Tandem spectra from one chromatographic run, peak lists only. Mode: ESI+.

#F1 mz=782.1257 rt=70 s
mass	norm. int.
137.1053	70
144.0793	999
145.0878	150
153.0623	51
162.1078	60
219.1298	51
233.0462	69
250.9889	64
287.1657	61
384.0349	53
397.0493	51
525.5434	74
529.8890	58
535.1093	68
544.9791	68
554.0246	64
570.4609	64
579.1183	53
584.9952	68
588.8710	70
592.0597	51
622.0201	106
662.6783	76
705.7337	76

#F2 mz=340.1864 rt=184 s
mass	norm. int.
95.0485	41
96.0784	37
119.0736	40
126.0902	109
131.0461	53
134.0953	701
135.1053	125
136.0752	235
137.0816	36
144.0787	40
151.0725	76
155.0676	38
164.0724	100
165.0770	40
180.0700	38
192.1417	36
194.1148	70
196.0952	999
197.0827	221
198.0847	37
198.1000	45
199.0733	69
211.1161	47
229.1581	76
238.1315	38
261.1245	42
263.1464	39
296.1317	62

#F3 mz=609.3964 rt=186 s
mass	norm. int.
169.1330	85
171.1508	154
181.1333	599
197.1269	171
199.1419	493
200.1442	85
209.1285	64
213.1246	999
214.1241	201
225.1956	53
253.1877	78
268.1990	81
270.2200	270
271.2256	68
296.1993	96
298.2122	456
299.2147	60
314.1687	55
345.1405	58
347.1534	65
352.2583	107
369.2864	345
370.2910	161
379.2733	58
395.2712	77
397.2831	491
398.2853	141
609.3947	277

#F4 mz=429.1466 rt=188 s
mass	norm. int.
98.9806	82
114.0523	66
119.0659	75
132.0441	115
142.0838	131
149.0739	139
159.0567	363
167.0854	70
175.0570	169
184.0972	150
188.0706	66
191.0997	75
202.0866	115
203.0815	101
212.1327	77
214.1262	75
229.1052	74
237.0862	77
243.1161	89
261.1268	319
262.1297	107
267.1009	70
269.0987	106
317.1845	114
331.1673	999
332.1706	145
357.2334	72
393.1857	69

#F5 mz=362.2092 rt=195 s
mass	norm. int.
105.0703	49
107.0828	68
110.0699	67
111.0707	55
112.0928	49
120.0813	56
121.0538	49
129.0987	53
132.0814	55
136.0757	53
154.0341	57
162.0910	77
163.0662	156
170.0607	145
171.0678	48
183.0904	999
184.0871	104
197.1309	56
229.0938	57
231.0752	49
245.1053	49
258.1469	53
267.1335	60
310.1012	56
325.0850	50
327.0663	50
345.1733	63
360.1469	58

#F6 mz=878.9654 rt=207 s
mass	norm. int.
136.0768	260
147.1111	154
183.1489	853
184.1515	136
211.1433	541
249.1588	644
260.1978	449
277.1542	454
282.1782	340
303.1688	158
326.1691	200
374.2065	216
375.2212	259
376.2277	76
396.2222	173
413.2005	92
445.2409	75
558.3266	118
585.3576	418
586.3647	92
672.3887	143
732.3773	140
740.8903	999
741.3935	715
741.8937	370
742.3951	199
822.9252	111
878.9617	418

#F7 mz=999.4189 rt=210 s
mass	norm. int.
114.0557	198
159.0915	571
201.0857	349
202.0894	130
234.1449	391
254.1151	726
255.1172	139
272.1211	185
274.1042	999
275.1113	191
303.1724	133
369.1394	143
373.1533	134
387.1508	906
420.2299	389
421.2310	181
445.1686	158
517.2057	128
545.2312	160
573.2241	499
612.2445	133
630.2499	337
631.2526	378
653.1400	159
760.3705	142
793.3021	222
817.3947	425
818.3518	135

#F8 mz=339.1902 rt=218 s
mass	norm. int.
107.0458	65
113.0724	74
136.0751	999
137.1079	76
146.0605	76
154.0656	61
163.0530	63
164.0703	846
165.0731	146
167.1239	68
168.1520	66
183.1562	61
185.0616	86
187.1225	76
189.1658	82
195.0152	74
195.1598	68
205.0127	58
209.0604	66
229.0967	72
232.1132	60
233.1229	59
238.0797	60
247.0593	74
270.1254	67
287.1438	69
321.2208	115
337.1023	80

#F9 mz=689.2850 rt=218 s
mass	norm. int.
129.0986	18
273.1259	25
303.1685	40
325.1538	30
326.1603	29
343.1654	579
344.1720	999
345.1758	152
346.1787	24
440.2143	110
441.2238	35
464.2219	24
466.2370	118
467.2368	34
468.2462	114
469.2569	333
470.2595	59
564.1967	134
565.2059	46
565.2989	251
566.3090	100
567.3130	34
589.3005	23
591.3169	271
592.3207	123
593.3087	21
672.2829	19
689.2836	847

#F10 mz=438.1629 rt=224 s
mass	norm. int.
169.0888	40
180.0985	65
183.1484	74
195.1159	64
209.0880	44
211.1411	89
229.1538	326
238.1600	39
259.0332	38
261.1048	95
261.1448	39
290.0522	50
316.0552	39
317.1905	37
319.0488	58
326.2104	149
348.0927	75
349.0803	97
351.0915	42
366.0977	57
366.1745	37
367.1077	47
378.0977	999
379.1028	215
380.0987	63
383.2325	40
420.1451	500
421.1486	98

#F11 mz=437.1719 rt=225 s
mass	norm. int.
86.0987	64
87.0564	60
136.0775	128
164.0740	98
183.1228	84
197.1259	86
209.1213	58
211.1439	221
229.1564	293
230.1502	65
238.7640	56
251.1827	53
254.1947	54
308.1959	51
316.0568	89
326.2053	370
339.1428	54
349.0729	122
351.0801	58
366.0988	81
370.2121	60
378.0980	999
378.1819	51
379.0996	241
380.0935	61
420.1421	467
421.1514	76
437.1703	97

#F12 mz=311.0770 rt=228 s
mass	norm. int.
92.0486	88
108.0431	400
109.0460	18
110.0599	19
124.0484	23
127.0480	41
140.0442	11
141.0505	62
154.0594	133
155.0657	52
156.0095	266
156.0745	999
157.0116	16
157.0462	32
157.0771	68
173.0560	165
174.0584	16
201.0740	14
218.0207	108
219.0217	10
230.0773	68
231.0757	13
236.0280	19
245.1014	175
246.1034	25
247.1162	12
311.0768	162

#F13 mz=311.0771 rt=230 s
mass	norm. int.
80.0494	11
92.0485	98
93.0539	12
99.0538	15
108.0428	429
109.0449	27
110.0566	18
124.0487	12
126.0643	17
127.0486	44
140.0430	15
141.0517	68
154.0593	143
155.0662	67
156.0093	261
156.0747	999
157.0116	26
157.0453	33
157.0779	68
173.0560	152
174.0588	22
218.0200	95
230.0777	71
231.0807	14
236.0300	18
245.1007	136
246.1013	25
311.0774	132

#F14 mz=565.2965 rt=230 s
mass	norm. int.
113.0372	30
115.0358	31
180.0993	45
253.1135	31
253.1517	37
271.1499	37
275.1746	32
283.1450	40
285.1508	42
333.0522	48
343.1592	786
344.1688	999
345.1724	265
346.1744	37
347.1586	36
357.2068	33
411.6506	30
423.2026	34
440.2135	95
441.1861	30
441.2231	187
442.2288	113
443.2399	44
468.2385	103
469.2500	91
471.2592	67
563.3659	46
565.2951	260

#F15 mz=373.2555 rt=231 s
mass	norm. int.
94.0706	40
105.0712	62
132.0887	35
142.0723	37
144.0790	999
144.1095	35
161.1051	53
164.0690	35
167.0881	54
167.1520	135
170.1129	37
182.0992	36
196.1310	69
199.1028	40
201.0517	39
211.0498	38
211.1365	63
213.1581	188
220.1633	35
223.1420	52
244.0799	36
249.1627	84
256.1765	35
272.0877	46
274.1894	131
275.1916	46
333.0558	66
356.2210	42

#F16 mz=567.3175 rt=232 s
mass	norm. int.
122.0726	52
137.0596	27
151.1265	22
166.0893	89
167.0745	27
183.0470	22
213.1212	26
219.1357	27
223.0976	31
233.1475	29
275.1380	23
285.1527	27
305.0804	23
333.0669	29
343.1685	75
344.1709	85
345.1796	710
346.1855	198
399.2165	28
440.2061	24
442.2326	999
443.2360	266
444.2414	31
470.2653	428
471.2644	93
565.2960	36
565.3757	41
567.3165	873

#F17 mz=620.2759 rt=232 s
mass	norm. int.
217.1314	136
233.0931	34
245.1302	34
261.0890	36
269.9388	32
289.9439	58
290.9276	41
291.9387	52
311.9485	41
331.9538	144
333.9468	48
340.1308	33
351.9627	66
352.9462	33
353.9532	43
373.9658	46
393.9697	169
413.9771	111
415.9694	105
455.9862	158
457.9859	39
475.9935	193
477.9894	274
478.9825	36
540.0073	999
541.0105	88
558.0156	265
559.0223	41

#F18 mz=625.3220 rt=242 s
mass	norm. int.
180.1024	22
301.1554	15
303.1677	15
331.9542	17
343.1642	33
344.1710	36
351.9568	16
377.1720	30
393.9704	34
394.2090	22
413.9763	24
415.9744	22
455.9839	35
466.2336	341
467.2383	199
468.2476	132
469.2527	32
475.9918	39
477.9892	51
500.2391	28
501.2418	14
540.0047	112
541.0057	43
558.0133	45
591.3184	90
592.3235	35
622.0289	999
623.0327	302

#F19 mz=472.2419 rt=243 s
mass	norm. int.
116.0698	19
121.0862	14
122.0610	11
124.0755	54
162.0909	13
166.0865	10
168.0658	119
169.0670	13
180.1015	999
181.1048	88
182.0982	31
183.1028	318
184.1076	15
197.1212	13
198.1349	10
245.1066	10
285.1302	11
303.1699	115
304.1036	11
304.1701	21
345.1717	13
347.1599	199
348.1657	34
355.1126	10
411.1364	12
455.2236	11
469.2744	11
472.2463	11

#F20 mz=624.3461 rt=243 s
mass	norm. int.
269.9355	11
331.9535	13
343.1661	17
344.1720	14
351.9613	11
393.9694	26
394.2144	10
413.9755	22
415.9720	22
455.9891	29
466.2336	128
467.2392	94
468.2470	56
469.2526	14
475.9922	27
477.9908	47
540.0053	144
541.0103	17
558.0152	44
591.3180	24
592.3199	15
622.0287	999

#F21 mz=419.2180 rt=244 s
mass	norm. int.
133.1006	48
155.0764	35
166.0916	35
180.1018	999
181.1042	113
185.1274	49
201.1280	56
206.1201	42
210.0991	47
213.1251	55
223.1491	35
227.1458	40
235.1181	48
236.0954	36
245.1477	59
257.1435	36
276.1202	52
285.1888	36
294.1308	36
295.1414	146
313.1355	42
319.2270	42
349.2234	63
367.2228	54
369.1373	38
378.9904	36
385.2495	42
401.2059	35

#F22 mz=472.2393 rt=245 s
mass	norm. int.
108.0437	11
124.0743	48
138.0938	10
151.1272	11
166.0851	18
168.0647	95
180.1016	999
180.1603	13
181.1055	101
182.0979	42
183.1027	482
184.1070	42
211.1456	17
223.1498	16
303.1677	117
304.1724	36
329.1474	13
345.1444	12
347.1596	179
348.1638	28

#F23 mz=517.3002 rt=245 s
mass	norm. int.
136.0650	24
138.0505	28
180.1126	29
205.1331	24
209.0783	25
213.1225	27
215.1149	25
235.1031	64
277.1905	50
278.1916	32
297.2220	23
305.1985	24
323.1973	90
324.1966	22
333.1203	24
334.1980	24
395.2195	23
404.2530	36
420.2454	323
421.2443	105
436.2109	46
448.3424	67
473.3266	57
489.3111	37
497.2342	28
498.2387	33
515.2974	29
517.2990	999

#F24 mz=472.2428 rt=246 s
mass	norm. int.
124.0751	38
138.0913	18
140.0687	16
168.0647	50
180.1019	999
181.1049	156
182.0967	42
183.1026	515
184.1052	67
194.1205	11
303.1701	88
304.1743	20
347.1596	191
348.1638	22

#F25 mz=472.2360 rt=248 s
mass	norm. int.
124.0748	12
166.0757	13
180.1013	81
181.0886	14
182.0955	140
183.1022	999
184.1057	142
303.1712	10
347.1647	12

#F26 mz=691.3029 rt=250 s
mass	norm. int.
126.0930	24
136.0725	19
179.0918	19
180.1011	999
181.1048	88
182.1105	23
275.1397	111
301.1537	280
301.1998	28
302.1594	46
305.1841	63
306.0889	18
343.1558	18
345.1767	57
351.0891	16
374.2128	16
385.1695	16
399.1211	937
400.1234	192
401.1240	47
423.0702	17
431.0044	17
431.1906	29
447.1885	19
470.2653	736
471.2683	205
472.2666	34
622.0308	29

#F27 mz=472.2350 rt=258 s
mass	norm. int.
107.0888	80
135.0831	77
143.0692	76
162.1093	95
171.0809	72
183.1025	999
184.1072	206
188.1029	92
190.1175	92
197.1206	104
208.1317	77
227.1110	88
228.1276	72
234.1177	100
273.1101	96
293.1392	74
295.1199	82
304.1933	74
330.1190	100
336.0949	81
345.1445	435
346.1447	163
353.2547	80
387.2598	74
388.2090	84
389.1922	77
406.2206	124
472.2325	95

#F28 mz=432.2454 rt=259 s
mass	norm. int.
109.1017	73
116.0694	82
137.0575	106
145.1020	108
146.0248	130
147.0411	78
159.1182	133
179.1399	87
206.0810	98
213.1610	112
220.0998	121
236.1244	508
238.0682	73
240.1030	84
251.1782	102
270.1966	75
286.1568	79
289.1894	508
290.1855	72
316.1578	124
335.1939	900
336.1959	101
346.3363	78
386.2339	72
395.2977	70
414.2195	77
430.2802	86
432.2470	999

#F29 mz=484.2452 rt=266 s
mass	norm. int.
166.0905	23
180.1049	49
181.1328	25
183.1038	33
194.0804	43
195.1072	37
196.1105	126
197.1179	999
198.1219	77
198.1747	19
241.1584	19
257.1298	29
271.0959	30
271.1412	26
271.2044	21
299.1411	20
330.1602	25
331.1627	193
358.1536	49
359.1613	432
360.1672	61
362.1719	22
370.2448	30
383.1908	24
429.2271	22
437.2256	18
465.2166	40
465.2516	23

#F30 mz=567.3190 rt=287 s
mass	norm. int.
93.0695	16
95.0868	20
118.0695	17
124.0763	32
177.1258	17
180.1010	999
181.1048	117
194.1770	16
275.1371	266
276.1395	33
277.1522	46
279.1560	16
303.1708	105
304.1704	29
305.1881	29
313.1044	15
345.1820	65
346.1845	31
355.2704	20
397.2694	18
442.2322	67
447.2448	38
448.2075	17
448.2394	17
470.2641	149
471.2638	30
564.3203	33
565.3378	49

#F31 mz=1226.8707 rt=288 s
mass	norm. int.
159.1166	12
313.2160	12
337.2520	55
338.2561	13
343.2628	14
355.2626	714
356.2660	193
357.2693	25
373.2731	999
374.2766	280
375.2793	42
391.2836	209
392.2869	57
409.2938	44
410.2981	12
817.5801	92
818.5845	55
819.5868	16

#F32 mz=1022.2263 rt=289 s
mass	norm. int.
159.1162	24
161.1320	12
313.2160	19
319.2419	17
337.2523	78
338.2553	22
343.2626	19
345.2786	11
355.2626	933
356.2661	255
357.2692	36
373.2730	999
374.2764	264
375.2796	37
391.2838	136
392.2860	40
409.2937	25
817.5792	32
818.5847	19

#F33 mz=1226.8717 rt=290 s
mass	norm. int.
159.1163	17
313.2165	13
337.2523	65
338.2559	17
343.2620	16
355.2627	759
356.2660	207
357.2689	29
373.2731	999
374.2765	280
375.2789	37
391.2840	165
392.2872	55
409.2939	33
817.5801	58
818.5839	32

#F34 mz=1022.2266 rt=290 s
mass	norm. int.
159.1161	41
161.1296	11
181.1222	11
193.1212	21
209.1495	11
241.1932	13
245.1496	10
255.2097	13
313.2150	22
319.2389	21
337.2526	83
338.2610	28
343.2622	21
344.2663	12
345.2816	11
355.2626	999
356.2659	308
357.2697	53
373.2737	920
374.2764	252
375.2797	38
391.2831	89
392.2862	36
409.2951	24
817.5742	17
818.5790	11

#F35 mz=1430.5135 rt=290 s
mass	norm. int.
337.2514	49
355.2627	403
356.2661	102
357.2682	12
373.2730	999
374.2771	254
375.2806	42
391.2834	173
392.2873	39
409.2947	15
799.5736	13
817.5802	155
818.5845	82
819.5857	18

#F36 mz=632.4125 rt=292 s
mass	norm. int.
145.1077	51
159.1151	103
193.1214	57
195.1397	133
337.2538	101
355.2628	999
356.2647	194
357.2693	53
373.2716	261
374.2769	120
393.2465	55
410.2597	73
410.7564	51
411.2215	100
419.2620	56
429.2294	256
430.2335	75
431.2707	73
437.2746	69
446.2820	70
447.2435	807
448.2440	234
463.2256	62
465.2516	313
466.2553	102
483.2595	102
614.9023	55
632.4107	893

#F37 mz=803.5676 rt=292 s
mass	norm. int.
169.0900	21
173.1333	22
175.1116	21
193.1239	20
213.1610	27
245.1523	25
279.2342	37
281.2188	21
301.2172	27
305.2275	30
319.2248	20
323.2353	94
337.2502	36
341.2472	999
342.2503	178
343.2322	37
343.2522	46
355.2610	205
356.2686	59
359.2154	23
359.2574	343
360.2662	63
361.2401	47
373.2747	69
374.2837	29
393.2217	63
395.2382	43
660.8893	21

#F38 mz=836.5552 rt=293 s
mass	norm. int.
145.1002	23
337.2487	28
353.2458	58
354.2507	20
355.2614	161
356.2695	44
371.2599	33
372.2557	25
373.2721	116
374.2734	52
389.2701	27
390.2739	22
424.3008	20
427.2450	104
428.2506	50
429.1906	28
429.2621	500
430.2670	122
431.2757	999
432.2798	173
447.2682	41
449.2850	34
465.2534	19
481.2455	14
631.4066	15
632.4131	36
632.9241	26
820.5089	15

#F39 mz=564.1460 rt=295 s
mass	norm. int.
107.0826	20
151.0760	20
157.0813	20
171.1137	28
183.1125	21
228.1589	24
318.1158	20
397.1846	22
407.2853	22
414.3116	34
446.1291	25
447.1225	31
465.2504	27
498.2459	22
503.0999	28
503.1440	35
503.2135	23
505.1304	450
506.1334	166
507.1417	43
545.3314	41
547.2532	21
547.3171	32
559.1311	21
561.3110	26
562.1484	44
562.3524	30
564.1445	999

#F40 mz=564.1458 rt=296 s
mass	norm. int.
84.0488	19
163.0954	20
184.0989	22
197.0421	20
254.1908	23
283.0900	21
346.6739	19
431.2646	21
445.2198	21
446.1183	50
447.1224	19
447.2576	20
473.2979	22
481.1537	22
503.1353	21
503.3117	21
505.1328	635
506.1307	185
507.1353	94
523.2877	27
543.3145	21
547.3260	53
548.3368	24
561.2938	29
561.3765	22
562.1424	47
562.3333	35
564.1459	999

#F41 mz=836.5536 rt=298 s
mass	norm. int.
337.2512	14
353.2469	12
355.2622	151
356.2660	39
371.2574	12
373.2737	140
374.2773	45
389.2665	11
391.2840	67
392.2881	13
407.2776	15
426.3199	31
429.2585	12
431.2761	999
432.2804	130
449.2856	38
632.4108	307
632.9121	257
633.4137	111
633.9162	33
634.4135	17

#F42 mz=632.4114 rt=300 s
mass	norm. int.
159.1156	42
161.1322	51
177.1269	28
199.1487	28
337.2583	64
345.1463	35
355.2623	529
356.2654	151
357.2704	34
373.2743	198
374.2772	48
391.2842	48
410.7607	43
411.2221	45
412.2244	32
419.2733	39
419.7658	44
429.2334	155
437.2753	56
446.2802	32
447.2413	505
448.2438	64
465.2506	300
466.2521	57
483.2619	131
605.3873	35
614.4020	38
632.4125	999

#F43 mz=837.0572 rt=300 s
mass	norm. int.
337.2524	10
355.2628	106
356.2659	34
373.2731	81
374.2757	29
391.2841	47
392.2865	12
426.3210	16
429.2615	34
431.2764	999
432.2794	157
433.2870	12
449.2874	51
614.4013	13
632.4118	140
632.9130	118
633.4160	48
633.9161	16

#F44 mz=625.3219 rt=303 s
mass	norm. int.
301.1553	17
329.1729	44
351.9630	18
393.9701	42
404.1953	26
405.2021	19
413.9709	26
415.9695	17
422.2077	42
455.9857	27
464.2168	154
465.2186	29
475.9928	38
477.9900	65
482.2275	138
483.2329	48
500.2399	161
501.2383	41
540.0029	145
541.0096	48
558.0173	55
589.3003	52
590.3072	19
607.3101	45
608.3159	21
622.0291	999
623.0310	324
625.3212	55

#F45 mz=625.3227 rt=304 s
mass	norm. int.
245.9352	12
274.9297	11
329.1742	24
331.9564	27
351.9568	12
353.9571	13
393.9698	33
404.2025	13
413.9774	27
415.9750	18
422.2077	22
455.9877	24
464.2192	32
465.2249	11
475.9918	32
476.9985	15
477.9891	60
479.0003	12
482.2279	44
483.2321	14
500.2373	53
540.0066	135
541.0135	30
558.0198	42
559.0214	16
622.0284	999
623.0323	310
625.3201	11

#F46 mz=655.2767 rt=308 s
mass	norm. int.
115.0384	41
120.0833	36
210.1136	37
240.1109	64
244.1029	46
249.1865	49
255.1409	39
260.1477	36
302.2261	36
315.1375	37
362.2310	44
365.1340	37
369.2322	41
380.1849	35
385.2387	36
391.2253	52
407.1155	47
411.1230	35
454.2090	43
456.2701	44
463.2339	56
481.2325	43
493.6796	36
512.2634	42
558.2993	63
640.4920	38
653.3428	40
655.2777	999

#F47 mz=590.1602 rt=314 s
mass	norm. int.
180.1015	47
188.0688	6
303.1692	22
343.1616	11
344.1739	9
468.2495	13
472.1328	40
473.1348	10
493.3331	6
517.1298	8
518.1494	6
529.1541	43
530.1522	13
531.1476	539
532.1505	161
533.1608	26
573.3397	7
588.1633	47
590.1598	999

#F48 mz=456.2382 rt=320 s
mass	norm. int.
166.0767	15
168.0802	12
182.0952	140
183.1024	999
184.1055	144
185.1086	10
335.1925	11

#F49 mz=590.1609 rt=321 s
mass	norm. int.
124.0748	94
161.1384	16
162.0957	14
164.0713	24
166.0850	16
180.1017	999
181.1026	26
215.0437	14
283.1486	17
303.1689	463
343.1651	108
344.1765	65
345.1911	16
468.2453	74
470.2564	24
472.1378	27
473.1389	15
496.2837	14
502.7136	15
529.1528	55
531.1486	590
532.1514	224
533.1522	25
555.3412	14
573.3400	19
587.3248	14
588.1640	79
590.1629	979

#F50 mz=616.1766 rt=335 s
mass	norm. int.
498.1490	37
499.1581	9
543.1497	15
544.1587	6
545.1487	6
555.1700	34
556.1733	20
557.1634	539
558.1653	179
559.1702	37
598.1661	6
614.1810	59
616.1760	999

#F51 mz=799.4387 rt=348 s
mass	norm. int.
110.0710	55
129.1027	37
141.0666	40
175.1103	32
198.0967	65
230.1152	33
251.1447	43
303.1674	33
313.2092	34
355.2536	39
356.2663	37
373.1834	42
373.2777	40
391.2975	32
408.3055	33
409.1624	999
410.1653	438
411.1529	48
411.2551	46
412.2705	37
413.2620	143
433.1450	33
455.1271	44
486.3131	35
507.7291	42
755.0580	37
761.3741	52
769.7196	35

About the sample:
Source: Mus musculus
Mass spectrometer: impact
Method: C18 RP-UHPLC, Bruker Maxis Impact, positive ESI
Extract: methanol-water (1:1)
Material: caecum tissue
Health: healthy
Project: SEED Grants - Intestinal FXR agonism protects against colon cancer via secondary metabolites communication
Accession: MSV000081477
